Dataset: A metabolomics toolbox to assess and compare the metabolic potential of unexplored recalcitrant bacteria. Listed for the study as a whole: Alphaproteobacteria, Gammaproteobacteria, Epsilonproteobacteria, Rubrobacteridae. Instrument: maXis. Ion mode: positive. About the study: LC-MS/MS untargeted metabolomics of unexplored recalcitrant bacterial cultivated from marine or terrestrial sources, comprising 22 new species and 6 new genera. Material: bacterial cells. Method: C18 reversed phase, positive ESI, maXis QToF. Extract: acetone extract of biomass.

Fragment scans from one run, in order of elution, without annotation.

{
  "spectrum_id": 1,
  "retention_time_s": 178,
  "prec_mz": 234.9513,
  "peakList": [[137.0461, 100], [110.0353, 10], [198.9314, 8], [216.9409, 8], [138.0491, 8], [119.0355, 6], [94.0399, 5]]
}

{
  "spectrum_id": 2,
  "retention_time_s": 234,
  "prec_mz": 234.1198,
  "peakList": [[176.0741, 100], [102.0550, 63], [133.0319, 29], [130.0687, 23], [104.0530, 12], [61.0107, 10], [177.0770, 9], [128.0706, 5]]
}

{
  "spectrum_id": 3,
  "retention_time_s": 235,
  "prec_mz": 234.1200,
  "peakList": [[176.0742, 100], [102.0550, 58], [133.0317, 27], [130.0686, 22], [177.0772, 11], [61.0105, 10], [104.0527, 10], [128.0707, 5]]
}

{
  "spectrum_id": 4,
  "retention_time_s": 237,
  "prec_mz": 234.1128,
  "peakList": [[176.0743, 100], [102.0550, 57], [133.0318, 27], [130.0686, 20], [104.0529, 12], [61.0106, 11], [177.0771, 10], [128.0707, 5], [178.0698, 5]]
}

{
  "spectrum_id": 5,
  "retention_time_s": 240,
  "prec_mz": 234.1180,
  "peakList": [[176.0741, 100], [102.0550, 63], [133.0318, 28], [130.0685, 21], [177.0771, 10], [104.0529, 9], [61.0104, 9], [128.0707, 6]]
}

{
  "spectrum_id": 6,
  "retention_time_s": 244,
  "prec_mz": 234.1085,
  "peakList": [[176.0744, 100], [102.0552, 68], [133.0321, 32], [130.0687, 22], [61.0107, 12], [104.0531, 11], [177.0774, 9], [128.0708, 6], [178.0704, 5]]
}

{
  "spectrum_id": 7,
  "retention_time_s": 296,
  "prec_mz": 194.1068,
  "peakList": [[136.0649, 100], [145.0702, 52], [127.0598, 31], [96.9964, 15], [118.0545, 15], [115.0069, 13], [155.0384, 9], [173.0493, 9], [125.0544, 8], [116.0495, 6], [154.0758, 5], [59.0491, 5], [56.9650, 5]]
}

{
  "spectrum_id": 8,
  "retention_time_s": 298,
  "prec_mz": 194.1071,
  "peakList": [[136.0646, 100], [145.0700, 58], [127.0594, 30], [96.9961, 14], [118.0542, 13], [115.0068, 11], [155.0379, 9], [173.0487, 8], [116.0490, 7], [154.0752, 7], [125.0546, 5], [56.9647, 5], [59.0489, 4]]
}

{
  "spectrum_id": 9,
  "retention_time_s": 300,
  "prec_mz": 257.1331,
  "peakList": [[139.0730, 100], [199.0918, 14], [141.0493, 13], [217.1017, 13], [140.0766, 10], [159.0596, 8], [177.0697, 8], [99.0384, 7], [117.0494, 7]]
}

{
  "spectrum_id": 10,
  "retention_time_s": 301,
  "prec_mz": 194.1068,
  "peakList": [[136.0651, 100], [145.0705, 61], [127.0597, 39], [118.0543, 18], [96.9965, 13], [115.0072, 10], [173.0489, 10], [155.0383, 10], [154.0761, 6], [116.0497, 5], [59.0491, 5]]
}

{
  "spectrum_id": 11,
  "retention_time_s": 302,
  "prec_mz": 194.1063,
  "peakList": [[136.0648, 100], [145.0700, 62], [127.0595, 38], [118.0542, 18], [96.9963, 11], [155.0382, 11], [115.0069, 8], [173.0491, 8], [154.0754, 6], [116.0494, 6], [59.0491, 5], [125.0544, 5]]
}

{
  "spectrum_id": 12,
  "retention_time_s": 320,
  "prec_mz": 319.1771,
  "peakList": [[319.1774, 100], [110.0714, 19], [235.1200, 14], [194.1297, 9], [250.1205, 5]]
}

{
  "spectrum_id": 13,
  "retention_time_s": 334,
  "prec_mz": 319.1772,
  "peakList": [[319.1769, 100], [110.0717, 24], [235.1193, 13], [250.1181, 6], [194.1292, 6]]
}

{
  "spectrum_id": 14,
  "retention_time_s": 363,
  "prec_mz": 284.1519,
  "peakList": [[148.1126, 100], [284.1511, 34], [120.0814, 14], [149.1157, 12], [110.0715, 6]]
}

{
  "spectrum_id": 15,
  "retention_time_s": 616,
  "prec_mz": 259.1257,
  "peakList": [[259.1233, 100], [154.0655, 20], [181.0762, 15], [91.0544, 6], [155.0606, 5]]
}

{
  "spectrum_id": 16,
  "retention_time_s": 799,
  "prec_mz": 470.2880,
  "peakList": [[470.2871, 100]]
}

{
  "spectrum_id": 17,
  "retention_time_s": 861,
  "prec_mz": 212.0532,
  "peakList": [[212.0532, 100], [210.1853, 19], [184.0338, 5]]
}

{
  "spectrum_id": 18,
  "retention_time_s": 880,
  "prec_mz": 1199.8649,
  "peakList": [[415.2813, 100], [807.5727, 28], [416.2848, 25], [808.5762, 15], [413.2658, 6], [809.5788, 4]]
}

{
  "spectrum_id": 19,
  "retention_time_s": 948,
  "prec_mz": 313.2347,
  "peakList": [[266.0838, 100], [295.0867, 59], [267.0894, 48], [313.2350, 18], [240.0808, 17], [294.0782, 12], [241.0873, 10], [296.0900, 9], [268.0946, 8], [238.0648, 8], [239.0727, 8], [265.0753, 7]]
}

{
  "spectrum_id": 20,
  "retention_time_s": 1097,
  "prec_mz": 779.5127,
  "peakList": [[779.5126, 100], [184.0734, 7]]
}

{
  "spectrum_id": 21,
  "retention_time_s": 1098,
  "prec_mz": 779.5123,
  "peakList": [[779.5123, 100], [184.0738, 4]]
}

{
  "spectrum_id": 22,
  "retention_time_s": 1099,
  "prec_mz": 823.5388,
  "peakList": [[823.5394, 100]]
}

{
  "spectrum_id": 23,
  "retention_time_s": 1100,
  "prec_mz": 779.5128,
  "peakList": [[779.5129, 100], [184.0734, 4], [551.3029, 1]]
}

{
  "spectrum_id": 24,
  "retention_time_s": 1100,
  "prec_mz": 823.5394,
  "peakList": [[823.5386, 100]]
}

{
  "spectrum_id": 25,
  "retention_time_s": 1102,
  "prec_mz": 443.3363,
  "peakList": [[443.3347, 100]]
}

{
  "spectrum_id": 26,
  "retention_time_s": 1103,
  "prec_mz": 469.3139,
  "peakList": [[469.3145, 100], [467.2903, 12], [467.7922, 9]]
}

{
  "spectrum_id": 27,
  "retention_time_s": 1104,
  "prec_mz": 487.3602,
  "peakList": [[487.3607, 100]]
}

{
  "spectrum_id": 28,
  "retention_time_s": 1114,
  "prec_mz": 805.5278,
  "peakList": [[805.5285, 100], [226.9532, 5]]
}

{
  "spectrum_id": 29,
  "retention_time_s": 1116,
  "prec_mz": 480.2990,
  "peakList": [[480.2981, 100]]
}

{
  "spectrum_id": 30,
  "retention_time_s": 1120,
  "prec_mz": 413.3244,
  "peakList": [[413.3245, 100], [395.3666, 11], [95.0857, 7], [159.1177, 6], [105.0699, 5], [241.1961, 4], [81.0698, 4]]
}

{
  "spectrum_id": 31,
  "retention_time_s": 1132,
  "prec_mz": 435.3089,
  "peakList": [[435.3079, 100], [367.2227, 24], [368.2263, 5]]
}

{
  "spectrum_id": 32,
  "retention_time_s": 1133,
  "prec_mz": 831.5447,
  "peakList": [[831.5448, 100]]
}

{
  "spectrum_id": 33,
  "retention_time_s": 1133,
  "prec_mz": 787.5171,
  "peakList": [[787.5182, 100]]
}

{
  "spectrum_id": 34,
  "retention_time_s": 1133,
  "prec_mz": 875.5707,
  "peakList": [[875.5703, 100], [595.3334, 1]]
}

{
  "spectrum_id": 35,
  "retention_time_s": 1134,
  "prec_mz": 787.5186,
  "peakList": [[787.5179, 100], [507.2785, 1]]
}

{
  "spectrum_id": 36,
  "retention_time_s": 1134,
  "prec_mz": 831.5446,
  "peakList": [[831.5443, 100], [551.3027, 1]]
}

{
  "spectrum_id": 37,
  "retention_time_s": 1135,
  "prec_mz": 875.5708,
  "peakList": [[875.5704, 100], [595.3314, 1], [667.3497, 1]]
}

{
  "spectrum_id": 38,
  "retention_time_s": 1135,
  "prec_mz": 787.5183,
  "peakList": [[787.5189, 100], [507.2780, 1]]
}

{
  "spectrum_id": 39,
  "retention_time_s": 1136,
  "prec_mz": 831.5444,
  "peakList": [[831.5449, 100], [551.3044, 1]]
}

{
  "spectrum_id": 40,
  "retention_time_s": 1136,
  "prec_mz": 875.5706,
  "peakList": [[875.5704, 100], [595.3297, 1], [667.3519, 1]]
}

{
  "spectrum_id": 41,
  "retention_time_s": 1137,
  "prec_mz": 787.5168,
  "peakList": [[787.5173, 100], [507.2780, 1]]
}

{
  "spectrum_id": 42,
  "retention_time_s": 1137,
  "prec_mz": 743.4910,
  "peakList": [[743.4921, 100]]
}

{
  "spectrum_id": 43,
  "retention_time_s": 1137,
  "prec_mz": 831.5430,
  "peakList": [[831.5436, 100], [551.3038, 1]]
}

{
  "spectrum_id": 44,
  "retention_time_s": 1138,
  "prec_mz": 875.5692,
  "peakList": [[875.5708, 100], [595.3291, 1], [667.3511, 1]]
}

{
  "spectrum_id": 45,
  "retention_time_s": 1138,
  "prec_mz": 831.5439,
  "peakList": [[831.5438, 100], [551.3043, 1]]
}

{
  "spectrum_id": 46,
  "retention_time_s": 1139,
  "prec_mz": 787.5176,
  "peakList": [[787.5187, 100], [507.2769, 1]]
}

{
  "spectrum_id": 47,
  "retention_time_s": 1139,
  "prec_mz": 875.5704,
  "peakList": [[875.5703, 100], [595.3283, 1]]
}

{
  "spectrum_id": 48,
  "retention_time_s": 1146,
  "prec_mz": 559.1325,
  "peakList": [[559.1314, 100], [226.9512, 3]]
}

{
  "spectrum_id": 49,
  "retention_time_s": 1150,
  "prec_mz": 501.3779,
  "peakList": [[501.3759, 100], [226.9517, 7], [158.9642, 6], [90.9766, 5]]
}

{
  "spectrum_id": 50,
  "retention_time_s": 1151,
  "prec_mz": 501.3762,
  "peakList": [[501.3766, 100], [226.9519, 9], [158.9640, 6], [90.9769, 4]]
}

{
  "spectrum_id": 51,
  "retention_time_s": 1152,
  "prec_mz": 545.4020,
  "peakList": [[545.4029, 100], [544.3401, 21], [544.8414, 10], [545.3407, 6]]
}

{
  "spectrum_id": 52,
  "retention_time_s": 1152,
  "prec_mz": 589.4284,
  "peakList": [[589.4282, 100], [588.3635, 10], [588.8650, 6], [589.3690, 5]]
}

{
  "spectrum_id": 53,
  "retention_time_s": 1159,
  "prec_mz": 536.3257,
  "peakList": [[536.3258, 100], [265.9641, 8]]
}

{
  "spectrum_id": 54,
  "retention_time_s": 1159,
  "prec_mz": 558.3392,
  "peakList": [[558.3381, 100], [226.9523, 5]]
}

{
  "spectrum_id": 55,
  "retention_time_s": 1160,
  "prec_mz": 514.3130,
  "peakList": [[514.3118, 100], [242.9267, 4]]
}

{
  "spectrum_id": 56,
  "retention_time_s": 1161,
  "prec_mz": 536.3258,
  "peakList": [[536.3251, 100], [265.9629, 4]]
}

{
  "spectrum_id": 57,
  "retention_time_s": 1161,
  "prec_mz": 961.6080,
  "peakList": [[961.6074, 100]]
}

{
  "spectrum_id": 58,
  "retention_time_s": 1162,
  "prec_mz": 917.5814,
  "peakList": [[917.5807, 100], [226.9506, 3]]
}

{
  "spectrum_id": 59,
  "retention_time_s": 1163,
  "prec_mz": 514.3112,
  "peakList": [[514.3116, 100]]
}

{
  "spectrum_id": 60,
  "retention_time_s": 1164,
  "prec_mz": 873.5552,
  "peakList": [[873.5543, 100]]
}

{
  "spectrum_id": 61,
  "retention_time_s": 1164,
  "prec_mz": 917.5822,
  "peakList": [[917.5794, 100]]
}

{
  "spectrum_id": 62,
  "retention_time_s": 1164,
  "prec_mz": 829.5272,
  "peakList": [[829.5283, 100], [828.5991, 4]]
}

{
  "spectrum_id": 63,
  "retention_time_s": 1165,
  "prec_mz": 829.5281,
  "peakList": [[829.5276, 100], [741.5281, 4]]
}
